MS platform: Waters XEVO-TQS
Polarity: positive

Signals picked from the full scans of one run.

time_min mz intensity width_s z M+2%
1.34 181.787 1.9e7 13 - -
1.34 304.548 1.9e7 44 - -
1.34 360.937 1.9e7 47 - -
1.34 181.851 1.8e7 13 - -
1.34 181.979 1.7e7 16 - -
1.34 303.652 1.7e7 41 - -
1.34 181.915 1.7e7 16 - -
1.34 123.606 1.6e7 16 - -
1.34 181.723 1.6e7 13 - -
1.34 181.659 1.5e7 13 - -
1.34 334.311 1.2e7 47 - -
1.34 334.375 1.2e7 19 - -
1.34 361.577 1.0e7 13 - -
1.34 280.802 9.4e6 22 - -
1.50 334.183 1.5e7 76 - -
1.55 333.991 1.3e7 51 - -
1.71 312.293 2.3e7 38 - -
1.71 349.928 9.8e6 54 - -
1.76 312.037 3.5e7 35 - -
1.76 311.973 3.4e7 35 - -
1.76 312.101 3.4e7 35 - -
1.76 312.165 3.2e7 35 - -
1.76 311.717 3.1e7 35 - -
1.76 311.781 3.0e7 35 - -
1.76 311.653 2.7e7 32 - -
1.81 311.909 3.5e7 35 - -
1.81 311.845 3.1e7 35 - -
1.81 312.229 2.9e7 35 - -
1.81 311.589 2.2e7 32 - -
1.81 275.170 1.4e7 47 - -
1.81 312.421 1.2e7 35 - -
1.81 349.608 9.0e6 28 - -
1.87 135.895 3.8e7 57 - -
1.87 312.357 1.9e7 38 - -
1.87 312.741 8.6e6 25 - -
1.92 275.106 1.7e7 44 - -
1.92 274.978 1.5e7 47 - -
1.92 274.658 1.3e7 51 - -
1.92 313.061 1.0e7 28 - -
1.97 136.023 4.0e7 57 - -
1.97 135.703 3.5e7 57 - -
1.97 275.042 1.7e7 44 - -
1.97 274.722 1.6e7 44 - -
1.97 274.786 1.5e7 44 - -
1.97 274.914 1.4e7 44 - -
1.97 121.686 1.1e7 51 - -
2.02 135.575 2.6e7 57 - -
2.02 136.279 2.5e7 57 - -
2.02 274.850 1.7e7 44 - -
2.02 121.942 1.5e7 51 - -
2.02 336.871 1.1e7 54 - -
2.02 121.622 1.1e7 38 - -
2.02 274.530 1.1e7 41 - -
2.02 315.045 1.0e7 44 - -
2.02 315.109 9.3e6 54 - -
2.02 329.830 8.7e6 25 - -
2.02 243.039 8.5e6 41 - -
2.08 121.878 1.7e7 51 - -
2.08 225.822 1.6e7 32 - -
2.08 225.950 1.5e7 38 - -
2.08 345.704 1.4e7 54 - -
2.08 226.206 1.3e7 38 - -
2.08 336.999 1.2e7 51 - -
2.08 337.127 1.1e7 51 - -
2.08 358.953 1.1e7 44 - -
2.08 225.630 1.1e7 32 - -
2.08 336.807 1.1e7 54 - -
2.08 345.512 1.1e7 35 - -
2.08 359.081 1.0e7 60 - -
2.08 314.853 1.0e7 38 - -
2.08 261.089 1.0e7 44 - -
2.08 149.016 9.3e6 51 - -
2.08 231.007 8.9e6 57 - -
2.13 135.831 3.9e7 57 - -
2.13 345.960 1.8e7 41 - -
2.13 345.832 1.6e7 51 - -
2.13 346.088 1.6e7 41 - -
2.13 225.886 1.5e7 38 - -
2.13 346.216 1.5e7 41 - -
2.13 226.142 1.4e7 35 - -
2.13 345.576 1.3e7 41 - -
2.13 275.234 1.3e7 41 - -
2.13 226.270 1.2e7 41 - -
2.13 260.769 1.0e7 35 - -
2.13 260.641 1.0e7 38 - -
2.13 149.080 1.0e7 54 - -
2.13 274.594 9.9e6 47 - -
2.13 260.961 9.7e6 38 - -
2.13 331.174 9.5e6 51 - -
2.13 281.058 9.5e6 44 - -
2.13 265.249 9.3e6 35 - -
2.13 337.255 9.2e6 47 - -
2.13 148.824 9.0e6 54 - -
2.13 374.762 8.9e6 44 - -
2.13 280.866 8.8e6 41 - -
2.13 260.833 8.7e6 41 - -
2.13 330.598 8.7e6 47 - -
2.13 314.661 8.6e6 38 - -
2.13 260.577 8.5e6 25 - -
2.18 135.959 4.0e7 57 - -
